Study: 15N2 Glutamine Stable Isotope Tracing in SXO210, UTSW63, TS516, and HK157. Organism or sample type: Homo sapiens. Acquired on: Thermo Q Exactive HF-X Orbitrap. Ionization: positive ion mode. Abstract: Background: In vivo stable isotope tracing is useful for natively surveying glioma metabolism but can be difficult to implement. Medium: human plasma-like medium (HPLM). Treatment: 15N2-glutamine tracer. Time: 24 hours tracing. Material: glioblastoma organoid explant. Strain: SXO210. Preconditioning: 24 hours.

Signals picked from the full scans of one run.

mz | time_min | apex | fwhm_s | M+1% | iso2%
88.076 | 7.96 | 4.6e7 | 5 | 2 | -
130.050 | 7.96 | 3.7e7 | 7 | 2 | -
107.089 | 7.96 | 2.4e7 | 7 | 1 | -
84.044 | 7.96 | 9.7e6 | 9 | 4 | -
70.065 | 7.96 | 2.1e6 | 6 | - | -
313.982 | 7.96 | 1.0e6 | 6 | - | -
106.086 | 8.00 | 4.0e8 | 7 | 0 | -
106.086 | 8.04 | 3.8e8 | 5 | - | -
88.076 | 8.04 | 3.3e7 | 5 | - | -
144.982 | 8.04 | 8.9e5 | 6 | - | -
132.077 | 8.06 | 2.1e7 | 5 | - | -
104.107 | 8.06 | 6.7e6 | 5 | - | -
106.086 | 8.08 | 2.2e8 | 5 | - | -
147.076 | 8.08 | 6.1e7 | 10 | - | -
130.050 | 8.08 | 3.0e7 | 8 | - | -
83.060 | 8.10 | 3.3e6 | 9 | - | -
106.086 | 8.12 | 2.1e8 | 5 | 0 | -
133.061 | 8.12 | 7.7e6 | 3 | 2 | -
104.070 | 8.12 | 2.9e6 | 16 | - | -
184.063 | 8.12 | 1.5e6 | 10 | - | -
122.081 | 8.13 | 2.2e7 | 5 | - | -
88.076 | 8.13 | 1.8e7 | 8 | - | -
90.091 | 8.17 | 3.7e6 | 7 | - | -
106.086 | 8.19 | 7.7e7 | 5 | 0 | -
118.061 | 8.19 | 8.6e6 | 11 | 1 | -
76.039 | 8.19 | 7.2e6 | 10 | 2 | -
181.028 | 8.19 | 8.9e5 | 17 | - | -
106.086 | 8.23 | 8.5e7 | 11 | - | -
122.081 | 8.23 | 2.3e7 | 3 | - | -
118.061 | 8.23 | 9.6e6 | 5 | 1 | -
95.060 | 8.27 | 3.7e6 | 22 | - | -
83.060 | 8.27 | 3.3e6 | 8 | - | -
131.118 | 8.27 | 1.6e6 | 17 | - | -
90.091 | 8.29 | 1.1e7 | 7 | - | -
132.077 | 8.29 | 7.4e6 | 5 | - | -
106.050 | 8.29 | 3.3e6 | 5 | 1 | -
104.107 | 8.29 | 2.5e6 | 5 | - | -
118.122 | 8.29 | 1.7e6 | 22 | - | -
150.112 | 8.31 | 5.3e6 | 31 | - | -
144.982 | 8.31 | 3.7e6 | 15 | - | -
